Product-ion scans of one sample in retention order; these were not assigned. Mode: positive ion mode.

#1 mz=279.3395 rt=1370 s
mz,intensity
149.087,617
201.067,169
205.141,130
219.134,999
261.187,59

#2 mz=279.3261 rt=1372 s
mz,intensity
149.066,774
191.086,83
201.152,82
205.094,437
217.117,59
219.109,999
222.234,153
237.114,80

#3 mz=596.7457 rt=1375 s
mz,intensity
259.310,103
317.305,719
343.336,54
399.420,999
416.367,99

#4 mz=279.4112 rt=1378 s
mz,intensity
149.099,462
201.109,202
205.158,300
219.130,999

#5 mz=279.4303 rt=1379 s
mz,intensity
149.062,355
200.956,202
205.099,493
219.118,999

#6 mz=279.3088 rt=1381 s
mz,intensity
149.114,462
201.139,135
205.128,200
219.138,999
221.152,77

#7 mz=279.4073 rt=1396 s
mz,intensity
149.139,484
159.179,60
201.139,74
205.161,164
219.122,999

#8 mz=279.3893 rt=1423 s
mz,intensity
149.147,926
167.176,78
191.154,75
201.106,85
205.162,427
219.107,999
223.161,57

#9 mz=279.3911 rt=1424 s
mz,intensity
149.123,642
201.120,270
205.084,152
219.126,999
221.180,46

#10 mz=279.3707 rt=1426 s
mz,intensity
149.129,698
201.191,385
204.210,47
205.078,255
219.147,999

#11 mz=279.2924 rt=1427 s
mz,intensity
149.100,385
201.095,190
205.164,458
219.133,999

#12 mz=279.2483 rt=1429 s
mz,intensity
149.122,699
201.131,237
205.140,186
219.106,999
223.273,40

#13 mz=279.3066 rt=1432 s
mz,intensity
149.111,742
173.092,51
201.136,167
204.119,61
205.161,244
219.113,999
221.117,53
237.929,47

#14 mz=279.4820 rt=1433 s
mz,intensity
149.119,403
201.112,156
205.066,337
219.172,999

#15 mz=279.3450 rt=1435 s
mz,intensity
149.120,678
201.086,51
205.151,230
219.106,999

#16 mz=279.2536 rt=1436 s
mz,intensity
149.124,890
182.148,46
201.106,198
205.126,378
219.159,999
243.305,67

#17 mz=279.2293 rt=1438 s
mz,intensity
149.139,433
205.199,288
219.140,999

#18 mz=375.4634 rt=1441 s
mz,intensity
315.023,79
347.308,999
348.242,41
357.345,224

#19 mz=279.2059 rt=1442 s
mz,intensity
149.149,765
167.148,57
201.112,66
205.185,178
219.142,999

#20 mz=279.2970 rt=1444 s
mz,intensity
149.104,474
201.111,251
205.211,97
219.168,999

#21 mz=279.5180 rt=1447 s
mz,intensity
149.095,482
201.087,173
204.964,111
205.211,195
219.121,999

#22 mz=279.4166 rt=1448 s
mz,intensity
149.146,451
201.110,141
205.151,242
219.127,999

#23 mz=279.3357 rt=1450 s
mz,intensity
149.113,403
201.149,122
204.826,67
205.121,159
219.140,999
223.208,59

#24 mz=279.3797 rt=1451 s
mz,intensity
149.107,313
201.071,154
205.160,191
219.127,999
237.961,61

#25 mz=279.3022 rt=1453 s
mz,intensity
149.108,266
201.142,125
205.152,135
219.134,999

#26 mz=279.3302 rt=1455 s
mz,intensity
149.120,559
163.117,41
201.062,210
204.836,74
205.124,290
219.098,999
233.126,56

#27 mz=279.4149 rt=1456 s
mz,intensity
149.107,431
201.101,270
205.120,137
219.087,999

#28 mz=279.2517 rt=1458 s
mz,intensity
149.136,551
173.179,53
201.156,239
205.129,359
219.127,999
223.140,94

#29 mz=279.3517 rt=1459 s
mz,intensity
149.134,525
201.124,199
205.094,286
219.123,999

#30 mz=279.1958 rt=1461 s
mz,intensity
149.105,559
201.092,184
205.155,405
219.156,999
261.297,97

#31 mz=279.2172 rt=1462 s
mz,intensity
149.126,642
201.155,110
205.134,533
219.117,999

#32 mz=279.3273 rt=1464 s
mz,intensity
149.128,348
201.100,182
205.148,302
219.126,999

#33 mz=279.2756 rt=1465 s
mz,intensity
149.126,797
201.147,138
205.140,192
219.126,999
261.225,88

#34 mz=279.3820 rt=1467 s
mz,intensity
149.104,320
201.152,116
205.146,227
219.111,999

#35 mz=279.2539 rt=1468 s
mz,intensity
149.111,753
159.192,54
163.149,47
201.113,284
205.133,326
219.120,999
243.225,226
244.242,61
260.231,56
261.261,152

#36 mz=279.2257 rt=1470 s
mz,intensity
149.125,519
162.117,65
166.148,50
187.228,61
201.180,260
205.168,192
217.242,51
219.111,999
258.242,62
262.251,92

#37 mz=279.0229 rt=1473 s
mz,intensity
139.155,100
147.131,89
149.152,297
173.178,104
201.206,139
205.193,197
219.156,235
243.300,811
244.302,131
261.316,999

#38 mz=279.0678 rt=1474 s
mz,intensity
149.097,455
161.173,123
163.187,117
177.165,70
203.117,71
205.138,221
219.140,586
243.258,999
260.254,75
261.306,884

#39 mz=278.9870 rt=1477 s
mz,intensity
149.159,489
177.188,172
187.233,97
201.105,133
205.053,207
219.139,788
243.278,999
260.267,102
261.271,701
262.295,153

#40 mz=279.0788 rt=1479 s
mz,intensity
147.189,123
149.127,616
177.207,108
191.211,100
193.075,105
201.231,93
205.108,201
219.131,999
243.302,844
261.259,468

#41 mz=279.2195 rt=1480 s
mz,intensity
147.127,62
149.113,653
173.109,62
201.112,164
205.158,322
219.117,999
243.187,216
244.273,70
258.836,86
261.261,92

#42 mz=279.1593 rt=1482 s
mz,intensity
149.136,497
191.174,67
201.067,150
205.130,251
219.132,999
222.230,41
224.898,56
243.282,132
258.273,73
261.293,109

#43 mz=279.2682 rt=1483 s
mz,intensity
149.139,614
201.149,253
205.119,209
219.174,999
243.242,78
261.274,54

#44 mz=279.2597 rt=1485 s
mz,intensity
149.145,614
201.136,245
203.868,42
204.802,102
205.136,296
219.137,999
223.148,57
261.199,168

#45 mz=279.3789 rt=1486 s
mz,intensity
149.140,535
201.108,186
205.109,165
219.095,999

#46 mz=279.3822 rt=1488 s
mz,intensity
149.135,620
191.125,57
201.097,223
205.175,185
219.117,999
220.180,50

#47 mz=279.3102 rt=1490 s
mz,intensity
149.147,451
201.139,267
205.173,317
219.142,999

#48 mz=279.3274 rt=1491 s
mz,intensity
149.079,170
201.128,142
205.176,79
219.138,999
223.086,47

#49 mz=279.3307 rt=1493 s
mz,intensity
149.082,539
201.115,143
205.123,380
219.118,999

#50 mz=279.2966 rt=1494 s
mz,intensity
149.117,438
201.134,127
205.053,278
205.218,53
219.154,999

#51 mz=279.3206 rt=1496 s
mz,intensity
149.167,442
201.177,117
205.102,201
219.135,999
261.303,86

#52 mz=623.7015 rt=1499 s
mz,intensity
623.372,999
623.543,168

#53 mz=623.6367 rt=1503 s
mz,intensity
623.329,999
623.498,110

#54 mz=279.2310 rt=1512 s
mz,intensity
149.114,452
171.202,45
201.194,102
205.140,133
219.135,999
261.316,53
267.211,64

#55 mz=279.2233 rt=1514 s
mz,intensity
149.114,495
201.187,282
205.141,131
219.115,999
258.179,90

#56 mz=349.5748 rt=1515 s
mz,intensity
173.174,95
215.188,159
243.173,158
251.274,116
261.127,94
275.303,132
279.193,106
289.309,510
293.325,385
331.384,999

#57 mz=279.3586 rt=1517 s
mz,intensity
149.101,655
173.117,54
191.049,48
201.119,116
205.131,332
219.108,999

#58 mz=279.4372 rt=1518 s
mz,intensity
149.134,534
201.100,163
205.176,284
219.155,999
261.242,40

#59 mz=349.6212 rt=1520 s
mz,intensity
173.200,147
215.215,134
225.132,169
243.215,128
261.187,146
263.234,150
289.359,169
293.274,999
307.279,145
331.361,999

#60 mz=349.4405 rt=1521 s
mz,intensity
165.192,103
205.196,152
215.206,185
243.139,212
261.150,294
275.228,109
281.276,288
289.320,324
293.271,999
331.345,956

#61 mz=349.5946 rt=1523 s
mz,intensity
165.175,92
215.266,130
243.211,130
261.003,116
263.288,112
275.249,138
279.341,92
289.329,244
293.307,999
331.334,849

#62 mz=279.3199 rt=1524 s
mz,intensity
149.090,646
167.055,52
201.117,219
205.104,111
219.132,999

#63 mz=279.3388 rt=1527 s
mz,intensity
149.121,685
201.130,86
205.168,196
211.023,46
219.133,999
219.762,58
261.267,48

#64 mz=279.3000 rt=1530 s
mz,intensity
149.105,730
193.023,48
201.083,66
205.179,239
219.130,999
223.148,41
256.024,56

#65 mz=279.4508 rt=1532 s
mz,intensity
149.145,505
201.166,82
205.114,203
219.108,999
271.973,45

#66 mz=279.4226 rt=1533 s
mz,intensity
149.041,387
201.102,165
205.076,256
219.112,999

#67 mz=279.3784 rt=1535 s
mz,intensity
149.116,326
201.080,177
205.105,141
219.126,999

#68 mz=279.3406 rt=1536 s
mz,intensity
149.088,337
201.067,234
205.112,308
219.098,999
220.055,51

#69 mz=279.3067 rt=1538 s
mz,intensity
149.117,660
201.185,136
205.097,357
219.126,999

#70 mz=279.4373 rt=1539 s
mz,intensity
149.148,359
201.171,117
205.080,160
219.119,999

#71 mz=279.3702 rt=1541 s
mz,intensity
149.152,265
201.128,175
205.065,345
219.132,999

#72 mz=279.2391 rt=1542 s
mz,intensity
149.101,426
201.115,143
205.170,340
219.124,999

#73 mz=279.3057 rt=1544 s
mz,intensity
149.108,736
201.177,182
205.112,204
219.123,999

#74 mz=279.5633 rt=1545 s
mz,intensity
149.134,135
201.179,132
205.139,104
219.104,999

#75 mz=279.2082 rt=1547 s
mz,intensity
149.133,529
167.117,57
201.109,128
205.133,147
219.151,999
241.805,41
260.961,54

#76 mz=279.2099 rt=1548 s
mz,intensity
149.096,421
201.027,174
205.142,154
219.122,999
233.180,48

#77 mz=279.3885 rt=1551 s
mz,intensity
149.109,505
201.082,199
205.150,195
219.115,999
241.961,45

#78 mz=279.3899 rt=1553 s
mz,intensity
149.178,493
194.024,41
201.047,174
205.137,199
219.112,999
219.269,102
238.023,43

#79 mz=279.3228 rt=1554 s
mz,intensity
149.102,362
201.116,124
205.121,179
219.156,999
221.193,43

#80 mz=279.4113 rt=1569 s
mz,intensity
149.126,803
201.048,133
205.012,297
219.149,999
247.086,56

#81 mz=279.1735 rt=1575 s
mz,intensity
149.129,516
201.122,210
205.146,329
219.136,999
223.187,55
261.133,50

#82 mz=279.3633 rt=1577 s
mz,intensity
149.098,366
201.096,93
205.219,127
219.138,999

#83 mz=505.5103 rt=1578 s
mz,intensity
177.071,204
195.065,735
311.349,194
333.290,48
351.339,118
413.308,999
413.771,44
414.279,163
487.310,765
487.459,98

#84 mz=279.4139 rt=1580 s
mz,intensity
149.113,298
201.214,189
205.047,165
219.133,999

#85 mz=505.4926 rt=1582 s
mz,intensity
177.071,221
195.075,722
311.313,79
351.372,143
413.281,974
414.220,100
415.367,64
487.340,999
488.337,213

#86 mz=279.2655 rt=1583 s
mz,intensity
149.144,787
201.072,114
205.111,221
219.120,999
223.024,47

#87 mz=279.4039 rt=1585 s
mz,intensity
149.104,384
150.086,81
201.052,61
204.760,90
205.100,370
219.121,999

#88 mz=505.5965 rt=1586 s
mz,intensity
177.083,229
195.085,946
221.211,48
351.353,143
352.354,58
413.277,999
414.305,221
487.365,956
488.389,152

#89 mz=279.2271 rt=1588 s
mz,intensity
149.127,717
173.211,46
201.192,120
205.096,477
211.055,61
219.148,999
223.117,143
232.179,106
233.117,43

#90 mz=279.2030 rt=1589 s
mz,intensity
149.105,582
149.194,79
201.076,167
205.137,326
219.120,999
249.211,139
261.273,99

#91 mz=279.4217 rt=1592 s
mz,intensity
149.121,447
167.067,48
201.121,106
205.116,123
219.097,999

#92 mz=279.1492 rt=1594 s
mz,intensity
149.141,595
201.033,66
205.141,179
219.139,999
262.774,107

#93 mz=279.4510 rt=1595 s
mz,intensity
149.155,306
201.131,118
205.117,166
219.119,999

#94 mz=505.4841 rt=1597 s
mz,intensity
177.111,205
195.094,461
269.087,97
333.279,60
351.319,254
413.300,951
414.357,283
431.330,94
487.330,999
488.437,101

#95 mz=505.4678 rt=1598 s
mz,intensity
177.090,187
195.068,999
311.374,301
351.359,268
352.391,57
352.992,53
413.309,932
414.393,178
487.362,899
488.368,61

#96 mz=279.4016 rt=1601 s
mz,intensity
149.101,493
201.144,242
205.128,105
219.094,999

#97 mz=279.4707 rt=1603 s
mz,intensity
149.104,458
201.133,180
205.180,215
219.130,999
237.246,46

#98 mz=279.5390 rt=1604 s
mz,intensity
149.109,599
201.090,131
205.111,234
219.151,999
237.148,41
263.180,59

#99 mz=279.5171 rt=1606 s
mz,intensity
149.127,372
201.078,190
205.162,192
219.142,999

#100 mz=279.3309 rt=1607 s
mz,intensity
149.119,410
201.145,170
205.138,271
219.126,999

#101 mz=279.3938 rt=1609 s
mz,intensity
149.150,432
201.103,293
205.111,171
219.128,999
221.129,44

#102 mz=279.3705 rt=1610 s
mz,intensity
149.112,545
201.131,299
205.117,204
219.128,999
238.086,45

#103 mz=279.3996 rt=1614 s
mz,intensity
149.104,688
201.125,294
205.151,176
219.118,999
223.137,104
261.144,46

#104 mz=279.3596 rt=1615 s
mz,intensity
149.101,353
201.155,135
205.110,166
219.153,999

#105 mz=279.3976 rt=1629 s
mz,intensity
149.138,200
201.138,93
205.122,120
219.122,999

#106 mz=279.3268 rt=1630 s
mz,intensity
149.137,309
201.133,174
205.164,163
219.131,999

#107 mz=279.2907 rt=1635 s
mz,intensity
149.117,577
201.083,216
205.119,423
219.123,999
223.056,66

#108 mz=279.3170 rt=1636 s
mz,intensity
149.128,399
201.135,244
205.152,210
219.121,999
261.107,103

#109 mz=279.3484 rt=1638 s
mz,intensity
149.090,350
201.130,166
205.135,144
219.137,999
261.260,40

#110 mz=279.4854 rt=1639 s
mz,intensity
149.103,360
201.122,115
205.162,66
219.110,999
243.242,77

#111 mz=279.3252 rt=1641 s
mz,intensity
149.139,539
201.116,140
205.142,327
219.110,999

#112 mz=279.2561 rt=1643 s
mz,intensity
149.089,673
201.127,118
204.996,99
219.102,999
251.148,93

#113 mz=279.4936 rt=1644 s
mz,intensity
149.130,311
201.157,85
205.142,178
219.116,999

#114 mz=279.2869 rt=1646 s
mz,intensity
149.114,730
201.109,174
205.000,202
219.131,999
223.189,84

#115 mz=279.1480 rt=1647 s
mz,intensity
149.138,359
173.211,63
201.172,118
203.895,59
205.110,130
219.149,999
260.992,62

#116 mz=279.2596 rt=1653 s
mz,intensity
149.141,506
201.049,138
205.178,160
219.111,999

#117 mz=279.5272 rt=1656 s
mz,intensity
149.143,434
200.973,60
201.212,61
205.127,176
219.137,999

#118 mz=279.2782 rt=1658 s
mz,intensity
149.140,217
201.090,63
205.129,278
219.142,999

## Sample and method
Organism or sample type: Chlosyne lacinia
Method: positive mode, ion trap
Extract: methanol:water 7:3
Material: feces
Study: C.lacinia e T. diversifolia
